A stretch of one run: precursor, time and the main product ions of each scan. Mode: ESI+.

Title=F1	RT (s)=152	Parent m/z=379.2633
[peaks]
mz 250.088 intensity 100,
mz 232.075 intensity 74,
mz 135.079 intensity 52,
mz 321.211 intensity 49,
mz 319.198 intensity 37,
mz 163.111 intensity 32,
mz 161.091 intensity 27,
mz 321.194 intensity 25,
mz 107.048 intensity 22,
mz 361.244 intensity 21,
mz 338.202 intensity 21,
mz 203.136 intensity 20,
mz 100.112 intensity 19,
mz 219.040 intensity 17,
mz 214.948 intensity 16,
mz 362.204 intensity 16,
mz 362.219 intensity 16,
mz 201.121 intensity 16,
mz 175.107 intensity 15,
mz 309.177 intensity 15,
mz 101.111 intensity 14,
mz 280.139 intensity 14,
mz 187.119 intensity 12,
mz 173.093 intensity 11,
mz 121.060 intensity 9,
mz 257.188 intensity 9,
mz 236.136 intensity 9,
mz 101.069 intensity 8

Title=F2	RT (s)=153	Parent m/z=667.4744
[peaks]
mz 667.482 intensity 100,
mz 658.963 intensity 6,
mz 177.108 intensity 5,
mz 607.179 intensity 5,
mz 133.084 intensity 5,
mz 658.986 intensity 4,
mz 363.789 intensity 3,
mz 89.062 intensity 3,
mz 124.078 intensity 2,
mz 313.318 intensity 1,
mz 243.148 intensity 1

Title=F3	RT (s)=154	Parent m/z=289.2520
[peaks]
mz 163.111 intensity 100,
mz 135.080 intensity 78,
mz 107.049 intensity 38,
mz 205.159 intensity 23,
mz 177.133 intensity 8,
mz 121.063 intensity 7,
mz 149.097 intensity 7,
mz 233.186 intensity 6,
mz 271.243 intensity 5,
mz 163.151 intensity 2,
mz 254.218 intensity 2

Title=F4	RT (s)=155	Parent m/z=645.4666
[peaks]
mz 645.465 intensity 100,
mz 636.941 intensity 8,
mz 133.084 intensity 5,
mz 636.976 intensity 4,
mz 177.109 intensity 3,
mz 558.340 intensity 3,
mz 547.374 intensity 3,
mz 585.289 intensity 3,
mz 89.065 intensity 3,
mz 133.091 intensity 2,
mz 437.219 intensity 2,
mz 221.135 intensity 2,
mz 313.312 intensity 2,
mz 524.817 intensity 1,
mz 516.300 intensity 1,
mz 57.071 intensity 1

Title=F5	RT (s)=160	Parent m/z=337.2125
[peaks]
mz 59.062 intensity 100,
mz 337.212 intensity 70,
mz 279.094 intensity 6

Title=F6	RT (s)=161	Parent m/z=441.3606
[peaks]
mz 441.363 intensity 100,
mz 383.306 intensity 73,
mz 321.211 intensity 71,
mz 88.113 intensity 23,
mz 381.239 intensity 20,
mz 59.063 intensity 13,
mz 381.277 intensity 6,
mz 423.382 intensity 5,
mz 423.186 intensity 4,
mz 322.209 intensity 4,
mz 354.350 intensity 4,
mz 89.118 intensity 4,
mz 163.121 intensity 4,
mz 381.110 intensity 4,
mz 284.233 intensity 4,
mz 339.217 intensity 4,
mz 336.320 intensity 3,
mz 424.246 intensity 3,
mz 323.282 intensity 3,
mz 370.306 intensity 3,
mz 424.190 intensity 2,
mz 381.336 intensity 2,
mz 367.362 intensity 2,
mz 312.111 intensity 2,
mz 424.368 intensity 2,
mz 423.302 intensity 2,
mz 197.082 intensity 1

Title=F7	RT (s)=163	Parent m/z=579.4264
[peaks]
mz 301.142 intensity 100,
mz 579.429 intensity 28,
mz 570.913 intensity 7

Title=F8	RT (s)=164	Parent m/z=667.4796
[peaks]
mz 667.473 intensity 100,
mz 555.235 intensity 9,
mz 605.210 intensity 7,
mz 337.283 intensity 6,
mz 658.977 intensity 6,
mz 355.250 intensity 6,
mz 607.292 intensity 4,
mz 658.960 intensity 3

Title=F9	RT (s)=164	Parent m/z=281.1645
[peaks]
mz 151.028 intensity 100,
mz 150.026 intensity 75,
mz 149.022 intensity 54,
mz 281.167 intensity 31,
mz 207.091 intensity 14,
mz 206.089 intensity 6,
mz 121.029 intensity 5,
mz 123.033 intensity 3,
mz 239.143 intensity 3,
mz 205.084 intensity 2,
mz 93.034 intensity 2

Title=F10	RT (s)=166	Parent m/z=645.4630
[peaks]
mz 547.349 intensity 100,
mz 585.267 intensity 87,
mz 172.114 intensity 41,
mz 585.214 intensity 23,
mz 527.229 intensity 21,
mz 525.199 intensity 21,
mz 177.119 intensity 20,
mz 314.926 intensity 17,
mz 460.271 intensity 15,
mz 133.084 intensity 13,
mz 367.261 intensity 13,
mz 350.234 intensity 13,
mz 296.283 intensity 12,
mz 313.305 intensity 8,
mz 587.334 intensity 6,
mz 585.110 intensity 6,
mz 585.306 intensity 6,
mz 131.069 intensity 5,
mz 350.212 intensity 4

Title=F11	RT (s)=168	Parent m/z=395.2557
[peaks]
mz 395.260 intensity 100,
mz 321.213 intensity 34,
mz 217.146 intensity 5,
mz 377.359 intensity 5,
mz 149.056 intensity 5,
mz 378.255 intensity 4,
mz 244.168 intensity 4,
mz 377.335 intensity 3,
mz 363.282 intensity 3,
mz 321.289 intensity 3,
mz 161.095 intensity 3,
mz 273.179 intensity 3,
mz 59.065 intensity 3,
mz 107.051 intensity 2,
mz 179.134 intensity 2,
mz 58.068 intensity 2,
mz 117.109 intensity 2,
mz 189.132 intensity 2,
mz 255.176 intensity 1,
mz 133.066 intensity 1,
mz 337.293 intensity 1,
mz 335.269 intensity 1,
mz 311.191 intensity 1,
mz 273.197 intensity 1,
mz 149.023 intensity 1

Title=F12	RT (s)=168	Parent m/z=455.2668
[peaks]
mz 321.210 intensity 100,
mz 455.272 intensity 73,
mz 395.247 intensity 13,
mz 395.282 intensity 4,
mz 59.062 intensity 3,
mz 414.270 intensity 2

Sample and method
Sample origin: Mus musculus
Time: 24 weeks of age
Treatment: high-fat diet plus streptozotocin
Material: dorsal root ganglia
Strain: C57BL/6
Dataset: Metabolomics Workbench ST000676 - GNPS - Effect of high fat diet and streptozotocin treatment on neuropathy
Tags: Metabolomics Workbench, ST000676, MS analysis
